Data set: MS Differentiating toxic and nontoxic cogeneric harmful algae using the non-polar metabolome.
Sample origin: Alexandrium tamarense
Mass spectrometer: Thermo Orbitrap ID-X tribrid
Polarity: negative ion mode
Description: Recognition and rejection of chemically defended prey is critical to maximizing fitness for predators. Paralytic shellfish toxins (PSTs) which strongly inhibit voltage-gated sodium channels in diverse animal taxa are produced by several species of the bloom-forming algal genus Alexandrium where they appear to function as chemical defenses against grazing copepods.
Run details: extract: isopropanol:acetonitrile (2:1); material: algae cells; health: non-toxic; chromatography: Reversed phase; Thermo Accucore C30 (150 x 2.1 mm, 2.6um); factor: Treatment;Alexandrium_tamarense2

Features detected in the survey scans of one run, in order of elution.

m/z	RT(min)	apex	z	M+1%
709.543	6.53	7.1e5	1	45
877.608	6.53	4.9e5	1	55
749.703	6.53	4.8e5	-	-
791.583	6.53	4.5e5	1	71
579.535	6.53	4.3e5	-	-
623.573	6.53	3.5e5	1	49
847.776	6.53	3.1e5	1	53
819.745	6.53	3.0e5	-	-
633.582	6.53	2.8e5	1	52
947.720	6.53	2.5e5	1	44
817.729	6.53	2.0e5	1	55
173.435	6.53	1.9e5	-	-
911.698	6.53	1.8e5	-	-
671.619	6.53	1.8e5	-	-
903.803	6.53	1.7e5	1	66
826.665	6.54	4.2e5	1	29
907.602	6.54	4.1e5	1	55
549.527	6.54	4.1e5	1	52
747.687	6.54	3.9e5	1	52
885.683	6.54	3.6e5	1	69
731.692	6.54	3.2e5	1	54
769.580	6.54	2.9e5	1	45
835.590	6.54	2.6e5	-	-
960.642	6.54	2.3e5	-	-
875.771	6.54	2.3e5	1	56
1099.714	6.54	2.1e5	1	80
759.724	6.54	2.0e5	1	69
817.766	6.54	1.9e5	-	-
791.714	6.54	1.8e5	-	-
861.756	6.54	1.8e5	-	-
961.638	6.55	7.0e5	1	82
299.099	6.55	5.5e5	-	-
1395.349	6.55	5.1e5	-	-
733.543	6.55	5.1e5	1	67
293.176	6.55	4.6e5	-	-
775.719	6.55	4.2e5	-	-
565.556	6.55	3.4e5	-	-
805.729	6.55	3.0e5	1	62
807.745	6.55	2.1e5	1	64
859.777	6.55	2.1e5	-	-
1349.819	6.55	1.9e5	1	61
833.761	6.55	1.8e5	-	-
635.598	6.55	1.7e5	-	-
1396.350	6.56	7.1e5	1	117
763.719	6.56	6.0e5	1	54
789.734	6.56	4.5e5	-	-
777.734	6.56	4.2e5	1	63
721.672	6.56	3.4e5	-	-
593.551	6.56	3.0e5	-	-
876.380	6.56	2.2e5	1	61
1469.929	6.56	2.2e5	1	78
579.572	6.56	1.9e5	1	60
1257.799	6.56	1.8e5	-	-
605.551	6.57	4.3e5	1	47
1022.499	6.57	2.2e5	1	55
827.678	6.57	1.6e5	-	-
733.708	6.58	6.1e5	1	56
1358.748	6.58	5.4e5	1	85
667.879	6.58	4.3e5	2	62
1991.007	6.58	1.8e5	1	89
710.594	6.58	3.4e5	1	42
345.104	6.58	2.3e5	-	-
981.699	6.58	1.8e5	-	-
1423.871	6.58	1.7e5	1	88
745.708	6.59	4.7e5	1	58
943.464	6.60	1.8e5	1	77
1123.747	6.61	3.8e5	1	82
1071.715	6.61	3.6e5	1	83
997.699	6.61	3.2e5	1	58
1025.587	6.62	2.3e5	1	69
1205.896	6.62	2.1e5	1	77
930.705	6.63	1.1e6	1	55
866.339	6.63	9.1e5	1	41
1061.450	6.63	4.2e5	1	68
737.594	6.63	2.8e5	1	44
763.610	6.63	2.7e5	1	54
761.594	6.63	2.3e5	1	49
669.548	6.63	2.2e5	-	-
170.833	6.63	2.0e5	-	-
1359.891	6.63	1.9e5	1	70
1359.879	6.63	1.8e5	1	74
851.677	6.64	4.9e5	1	60
1170.923	6.64	2.0e5	-	-
172.830	6.64	1.7e5	-	-
1029.071	6.64	1.6e5	-	-
706.680	6.65	7.6e5	1	29
674.886	6.65	5.5e5	2	71
1372.763	6.65	4.9e5	1	81
1149.762	6.65	2.8e5	1	77
1005.597	6.65	2.5e5	1	97
898.691	6.65	2.1e5	1	48
1033.724	6.65	2.0e5	1	58
704.583	6.66	7.4e5	1	44
1073.731	6.66	6.1e5	1	84
1125.762	6.66	3.7e5	1	87
777.661	6.66	2.4e5	1	79
695.547	6.66	1.9e5	1	63
1168.811	6.66	1.6e5	1	43
825.662	6.67	1.1e6	1	49
1079.714	6.67	3.4e5	1	41
1143.701	6.68	7.6e5	1	80
1078.712	6.68	5.0e5	1	85
1029.537	6.68	1.8e5	1	69
173.436	6.68	1.7e5	-	-
1409.895	6.69	1.7e5	-	-
719.692	6.69	6.5e5	-	-
803.750	6.69	5.4e5	-	-
747.724	6.69	4.9e5	-	-
1469.368	6.69	4.2e5	1	145
231.932	6.69	2.3e5	-	-
877.693	6.69	2.3e5	1	85
1039.747	6.69	1.6e5	1	81
799.646	6.70	7.3e5	1	56
1335.878	6.70	2.0e5	-	-
1359.879	6.71	5.2e5	1	98
1483.944	6.71	4.3e5	1	95
1988.440	6.71	2.4e5	1	68
903.709	6.71	1.6e5	1	89
724.610	6.72	2.5e5	1	49
1024.708	6.73	1.1e6	1	72
1270.824	6.73	5.5e5	1	85
946.692	6.73	4.2e5	1	79
1045.804	6.75	3.0e5	1	72
903.636	6.75	2.7e5	1	49
1001.697	6.76	7.1e5	1	47
1048.532	6.76	2.8e5	1	26
801.662	6.77	1.2e6	1	54
1409.894	6.77	9.4e5	1	83
901.549	6.77	8.8e5	1	49
1045.532	6.77	7.7e5	1	77
856.689	6.77	4.5e5	1	68
720.371	6.77	3.6e5	1	31
1245.826	6.77	1.9e5	1	81
887.699	6.78	4.8e5	1	57
861.683	6.78	4.7e5	1	69
1021.451	6.78	3.2e5	1	75
1101.762	6.78	2.2e5	1	80
845.761	6.79	1.7e5	-	-
689.682	6.80	5.9e5	-	-
1309.863	6.80	5.4e5	1	62
1543.386	6.80	4.7e5	1	118
785.575	6.80	3.6e5	1	57
905.640	6.80	3.3e5	1	54
1281.832	6.80	3.0e5	1	92
805.765	6.81	3.0e5	-	-
1033.724	6.81	2.9e5	1	65
1193.750	6.81	5.8e5	1	81
862.796	6.81	1.6e5	-	-
829.693	6.82	1.0e6	1	63
804.754	6.82	3.0e5	-	-
577.556	6.82	2.9e5	1	37
890.827	6.82	1.8e5	-	-
875.808	6.82	1.8e5	-	-
763.719	6.83	3.4e5	-	-
720.696	6.83	3.3e5	1	33
955.740	6.83	2.8e5	1	67
643.532	6.83	2.7e5	1	48
903.839	6.83	2.2e5	-	-
738.626	6.83	2.0e5	1	46
805.730	6.83	2.0e5	-	-
889.824	6.83	1.9e5	-	-
158.975	6.83	1.7e5	-	-
684.547	6.84	7.8e5	-	-
827.677	6.84	7.1e5	1	65
957.683	6.84	5.3e5	1	57
805.766	6.84	5.1e5	1	61
1005.756	6.84	4.1e5	1	86
791.750	6.84	3.9e5	1	65
817.766	6.84	3.7e5	1	66
819.781	6.84	3.6e5	1	45
861.792	6.84	3.2e5	-	-
693.615	6.84	3.0e5	1	44
607.567	6.84	2.9e5	1	38
231.932	6.84	2.7e5	-	-
647.598	6.84	2.7e5	1	36
903.803	6.84	2.1e5	1	56
833.761	6.84	2.0e5	1	42
649.614	6.84	2.0e5	1	44
859.813	6.84	2.0e5	1	69
959.865	6.84	1.8e5	1	84
641.536	6.84	1.8e5	-	-
1224.731	6.84	1.7e5	1	42
1267.072	6.84	1.7e5	-	-
635.598	6.84	1.7e5	-	-
849.792	6.84	1.6e5	1	70
1051.746	6.85	1.1e6	1	68
607.603	6.85	3.2e5	-	-
690.685	6.85	3.2e5	1	25
1196.842	6.85	3.0e5	-	-
593.587	6.85	2.8e5	1	52
844.595	6.85	2.6e5	-	-
701.549	6.85	2.4e5	1	43
711.559	6.85	2.4e5	1	46
591.572	6.85	2.4e5	1	50
173.436	6.85	2.3e5	-	-
1349.826	6.85	2.1e5	-	-
661.614	6.85	2.0e5	1	47
917.818	6.85	1.9e5	1	69
945.850	6.85	1.6e5	1	74
1183.768	6.86	6.7e5	1	65
765.619	6.86	5.3e5	1	60
1617.405	6.86	4.3e5	1	122
787.755	6.86	4.1e5	1	55
607.578	6.86	3.6e5	1	49
773.739	6.86	2.8e5	-	-
901.823	6.86	1.8e5	-	-
815.787	6.86	1.8e5	-	-
775.755	6.87	6.9e5	1	53
1171.732	6.87	5.6e5	1	75
845.797	6.87	4.6e5	1	67
1177.794	6.87	3.8e5	1	85
831.781	6.87	3.3e5	1	65
621.582	6.87	2.5e5	-	-
917.652	6.87	2.1e5	1	69
879.709	6.88	1.1e6	1	68
1128.781	6.88	6.4e5	-	-
1335.879	6.88	3.7e5	1	84
926.723	6.88	3.0e5	1	57
621.619	6.88	1.7e5	1	46
905.725	6.89	6.6e5	1	60
1222.857	6.89	6.2e5	1	86
790.774	6.89	2.5e5	1	29
1077.762	6.90	4.7e5	1	90
805.693	6.91	3.0e5	1	58
1071.701	6.91	1.7e5	1	72
1210.858	6.93	4.2e5	1	77
1029.729	6.93	2.7e5	1	57
1052.791	6.93	2.0e5	1	80
1031.745	6.93	4.8e5	1	57
697.579	6.93	2.4e5	1	54
894.370	6.94	9.6e5	1	43
158.975	6.94	8.3e5	-	-
1236.873	6.94	8.1e5	1	69
761.739	6.94	4.1e5	1	56
959.699	6.94	3.4e5	1	58
869.559	6.94	3.3e5	1	73
859.751	6.94	2.3e5	1	74
1277.775	6.94	1.7e5	1	111
1417.933	6.94	1.7e5	1	54
1222.909	6.95	2.7e5	1	67
1691.423	6.95	2.0e5	1	142
885.767	6.95	1.9e5	1	62
1054.806	6.96	2.7e5	-	-
1080.822	6.97	2.3e5	1	79
985.714	6.98	3.3e5	1	70
1003.746	6.99	2.4e5	1	54
1262.940	6.99	2.2e5	1	82
1014.775	7.00	2.1e5	1	56
829.693	7.00	1.8e5	1	43
1040.791	7.01	8.7e5	1	62
1036.783	7.01	2.0e5	1	85
1537.901	7.02	5.0e5	1	102
944.735	7.02	3.8e5	1	73
1765.443	7.02	2.3e5	1	137
732.732	7.02	2.3e5	-	-
768.446	7.02	1.8e5	-	-
889.714	7.02	1.8e5	1	64
967.746	7.02	1.7e5	1	76
993.762	7.03	1.8e5	1	63
1121.750	7.04	5.2e5	1	70
1094.838	7.04	3.6e5	1	61
748.403	7.04	2.3e5	1	39
847.812	7.04	1.9e5	-	-
945.683	7.05	4.5e5	1	63
731.729	7.05	4.0e5	-	-
1185.783	7.05	3.2e5	1	92
833.797	7.05	2.0e5	1	57
721.646	7.05	1.9e5	1	57
831.709	7.05	2.6e5	1	57
1147.765	7.05	2.2e5	1	85
924.731	7.05	1.7e5	1	81
1105.793	7.06	2.9e5	1	89
1131.776	7.06	1.9e5	1	95
1028.791	7.07	6.6e5	1	58
1231.840	7.07	3.1e5	1	94
1273.813	7.07	1.8e5	1	92
605.587	7.08	2.2e5	-	-
1111.768	7.09	3.4e5	1	56
1034.789	7.10	4.1e5	1	66
847.813	7.10	2.5e5	1	69
1108.854	7.10	2.0e5	-	-
829.802	7.10	1.9e5	-	-
958.751	7.10	1.9e5	1	58
293.176	7.12	4.3e5	-	-
789.771	7.13	8.6e5	1	55
933.756	7.13	6.9e5	1	65
817.802	7.13	3.4e5	1	62
712.578	7.13	3.3e5	-	-
887.844	7.13	2.6e5	1	74
881.724	7.13	2.5e5	1	58
926.746	7.13	2.4e5	1	79
945.886	7.13	1.9e5	1	53
959.772	7.13	1.6e5	1	64
609.594	7.14	5.1e5	1	37
887.783	7.14	3.2e5	1	49
759.760	7.16	9.0e5	1	55
1148.810	7.16	2.7e5	1	64
913.798	7.16	2.3e5	1	71
803.786	7.16	2.2e5	1	59
944.735	7.16	1.7e5	1	88
1060.768	7.17	4.1e5	1	74
1162.825	7.17	1.7e5	1	66
1565.931	7.18	4.9e5	1	90
158.975	7.23	5.9e5	-	-
1108.854	7.23	3.1e5	1	91
922.402	7.24	7.9e5	1	48
1465.900	7.24	2.6e5	1	96
248.961	7.25	1.9e5	-	-
299.099	7.26	5.3e5	1	9
345.104	7.26	2.8e5	-	-
1624.151	7.28	4.1e5	1	96
1056.822	7.28	2.2e5	1	81
780.673	7.28	1.8e5	1	44
1082.838	7.29	4.6e5	1	77
749.678	7.29	5.5e5	1	51
1113.784	7.30	2.3e5	1	97
773.776	7.35	1.7e5	1	66
831.818	7.36	2.7e5	1	74
878.746	7.36	2.3e5	1	67
1096.854	7.37	3.0e5	1	72
841.637	7.37	2.8e5	1	56
1523.055	7.41	2.7e5	1	100
1011.772	7.41	2.0e5	1	61
873.683	7.42	2.3e5	1	52
1485.976	7.42	2.1e5	1	110
231.932	7.44	1.7e5	-	-
1108.854	7.46	2.5e5	1	85
1569.980	7.46	2.0e5	1	81
751.694	7.46	1.7e5	1	49
741.606	7.47	2.5e5	1	56
1588.085	7.48	2.1e5	1	110
801.807	7.49	5.4e5	1	53
1453.931	7.49	4.5e5	1	98
1411.959	7.50	7.8e5	1	99
847.813	7.50	1.7e5	1	53
904.762	7.51	2.3e5	1	54
1635.167	7.51	1.8e5	1	104
880.741	7.53	3.9e5	1	66
1488.054	7.54	2.8e5	1	110
158.975	7.54	2.4e5	-	-
950.433	7.54	3.7e5	1	52
1514.069	7.56	3.2e5	1	100
1451.130	7.61	1.7e5	1	76
1477.146	7.62	4.3e5	1	102
248.961	7.62	2.8e5	-	-
906.778	7.63	2.4e5	1	60
1503.162	7.63	2.1e5	1	98
1435.993	7.66	7.7e5	1	98
1540.085	7.67	2.6e5	1	104
1502.069	7.67	2.2e5	1	91
1616.117	7.70	3.0e5	1	119
1439.991	7.71	5.0e5	1	115
1481.963	7.71	3.2e5	1	102
1019.845	7.71	2.3e5	1	82
769.637	7.78	1.7e5	1	43
1516.085	7.80	8.6e5	1	100
1542.101	7.81	1.8e5	1	92
1231.827	7.87	1.8e5	1	88
978.465	7.88	1.7e5	1	45
1530.100	7.92	2.4e5	1	109
1519.192	7.93	2.1e5	1	104
747.609	7.95	1.8e5	-	-
748.616	7.96	2.0e5	1	74
1363.992	8.02	2.8e5	1	98
1390.008	8.02	1.8e5	1	102
1644.169	8.05	3.8e5	1	124
1544.116	8.05	1.9e5	1	103
384.935	8.21	2.0e5	-	-
1648.027	8.23	1.8e5	1	117
1333.068	8.35	1.7e5	1	98
158.975	8.39	1.8e5	-	-
248.961	8.49	8.5e5	1	5
520.911	8.60	1.7e5	-	-
1321.874	8.70	1.9e5	1	105
520.911	8.74	1.7e5	-	-
452.923	8.81	3.5e5	-	-
180.973	8.89	2.8e5	-	-
316.948	8.96	4.7e5	-	-
384.935	8.99	3.9e5	-	-
588.897	9.05	1.9e5	-	-
452.923	9.17	3.9e5	-	-
520.911	9.18	2.5e5	-	-
373.010	9.18	2.1e5	-	-
423.007	9.84	1.7e5	-	-
355.019	9.86	1.8e5	-	-
341.004	9.87	2.0e5	-	-
455.014	9.88	1.9e5	-	-
469.030	9.90	1.7e5	-	-
391.001	9.95	1.8e5	-	-
593.082	10.04	2.2e5	-	-
308.998	10.05	1.7e5	-	-
437.023	10.14	1.7e5	-	-
405.017	10.33	1.8e5	-	-
1665.958	10.95	2.1e5	-	-
510.882	11.24	3.1e5	-	-
442.894	11.32	2.9e5	-	-
646.856	11.40	3.4e5	-	-
374.906	11.55	1.9e5	-	-
306.919	11.57	1.7e5	-	-
714.844	11.59	3.4e5	-	-
